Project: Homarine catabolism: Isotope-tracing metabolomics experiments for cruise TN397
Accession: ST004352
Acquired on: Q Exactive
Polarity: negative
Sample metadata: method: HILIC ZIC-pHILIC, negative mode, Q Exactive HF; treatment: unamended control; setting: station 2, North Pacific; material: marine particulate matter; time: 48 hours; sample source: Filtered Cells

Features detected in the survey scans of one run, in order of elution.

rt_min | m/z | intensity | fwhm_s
1.49 | 328.223 | 6.4e4 | 11
1.50 | 225.007 | 1.3e5 | 7
1.50 | 221.118 | 8.2e4 | 11
1.50 | 163.123 | 5.7e4 | 7
1.50 | 103.029 | 5.2e4 | 13
1.52 | 123.055 | 5.3e5 | 70
1.52 | 157.051 | 5.2e5 | 25
1.52 | 147.067 | 5.2e5 | 9
1.52 | 90.009 | 4.4e5 | 29
1.52 | 61.017 | 4.3e5 | 5
1.52 | 171.067 | 4.2e5 | 24
1.52 | 159.067 | 4.0e5 | 15
1.52 | 186.078 | 3.7e5 | 25
1.52 | 93.008 | 3.4e5 | 26
1.52 | 138.066 | 3.0e5 | 24
1.52 | 108.056 | 2.8e5 | 12
1.52 | 173.082 | 2.4e5 | 24
1.52 | 172.062 | 2.3e5 | 25
1.52 | 162.078 | 2.2e5 | 64
1.52 | 134.071 | 2.1e5 | 25
1.52 | 161.082 | 1.9e5 | 35
1.52 | 133.040 | 1.6e5 | 5
1.52 | 202.073 | 1.5e5 | 5
1.52 | 174.078 | 1.4e5 | 11
1.52 | 200.094 | 1.4e5 | 4
1.52 | 160.051 | 1.4e5 | 31
1.52 | 160.062 | 1.3e5 | 8
1.52 | 148.062 | 1.3e5 | 22
1.52 | 185.082 | 1.1e5 | 8
1.52 | 208.990 | 1.1e5 | 6
1.52 | 151.075 | 1.1e5 | 8
1.52 | 281.176 | 1.0e5 | 18
1.52 | 225.089 | 1.0e5 | 24
1.52 | 173.022 | 9.7e4 | 7
1.52 | 156.056 | 9.4e4 | 38
1.52 | 117.020 | 9.3e4 | 34
1.52 | 213.089 | 9.2e4 | 7
1.52 | 134.059 | 8.5e4 | 5
1.52 | 201.089 | 7.9e4 | 11
1.52 | 193.073 | 7.0e4 | 10
1.52 | 96.019 | 6.8e4 | 52
1.52 | 182.046 | 6.7e4 | 11
1.52 | 188.057 | 6.7e4 | 10
1.52 | 166.062 | 6.6e4 | 5
1.52 | 159.030 | 6.3e4 | 15
1.52 | 211.073 | 6.2e4 | 7
1.52 | 227.129 | 5.8e4 | 12
1.52 | 381.192 | 5.8e4 | 13
1.52 | 154.061 | 5.8e4 | 10
1.52 | 393.229 | 5.6e4 | 18
1.52 | 230.105 | 5.4e4 | 7
1.54 | 277.156 | 4.6e5 | 8
1.54 | 183.102 | 1.3e5 | 7
1.54 | 375.166 | 9.4e4 | 8
1.54 | 176.082 | 7.9e4 | 30
1.54 | 193.086 | 7.3e4 | 8
1.54 | 115.050 | 6.5e4 | 15
1.54 | 179.057 | 5.2e4 | 10
1.54 | 187.073 | 5.2e4 | 66
1.55 | 348.192 | 6.8e4 | 11
1.57 | 141.091 | 2.5e5 | 7
1.57 | 61.027 | 1.0e5 | 19
1.58 | 93.033 | 2.9e5 | 45
1.58 | 149.096 | 5.2e4 | 11
1.60 | 201.149 | 2.3e5 | 7
1.60 | 314.209 | 1.4e5 | 10
1.60 | 165.019 | 1.3e5 | 5
1.60 | 344.219 | 8.3e4 | 11
1.60 | 216.965 | 7.9e4 | 6
1.60 | 125.096 | 7.8e4 | 5
1.60 | 190.050 | 7.2e4 | 5
1.60 | 179.071 | 6.1e4 | 6
1.60 | 163.112 | 5.1e4 | 6
1.61 | 242.176 | 2.5e5 | 8
1.61 | 214.968 | 2.0e5 | 6
1.61 | 159.007 | 1.6e5 | 7
1.61 | 139.075 | 1.4e5 | 8
1.61 | 209.118 | 1.3e5 | 6
1.61 | 96.044 | 7.0e4 | 28
1.61 | 241.108 | 6.6e4 | 9
1.61 | 150.030 | 6.2e4 | 15
1.61 | 153.091 | 6.0e4 | 27
1.61 | 117.019 | 6.0e4 | 9
1.61 | 291.160 | 5.8e4 | 5
1.61 | 176.057 | 5.7e4 | 14
1.63 | 159.102 | 8.5e4 | 12
1.63 | 181.086 | 7.4e4 | 12
1.63 | 248.766 | 6.8e4 | 6
1.63 | 289.145 | 5.2e4 | 11
1.64 | 261.128 | 6.1e5 | 9
1.64 | 171.102 | 4.4e5 | 14
1.64 | 263.140 | 3.7e5 | 8
1.64 | 197.081 | 2.8e5 | 8
1.64 | 323.187 | 1.3e5 | 13
1.64 | 61.036 | 1.2e5 | 40
1.64 | 156.066 | 1.0e5 | 7
1.64 | 151.039 | 9.9e4 | 39
1.64 | 68.024 | 7.8e4 | 40
1.64 | 125.071 | 7.7e4 | 54
1.64 | 157.011 | 6.1e4 | 18
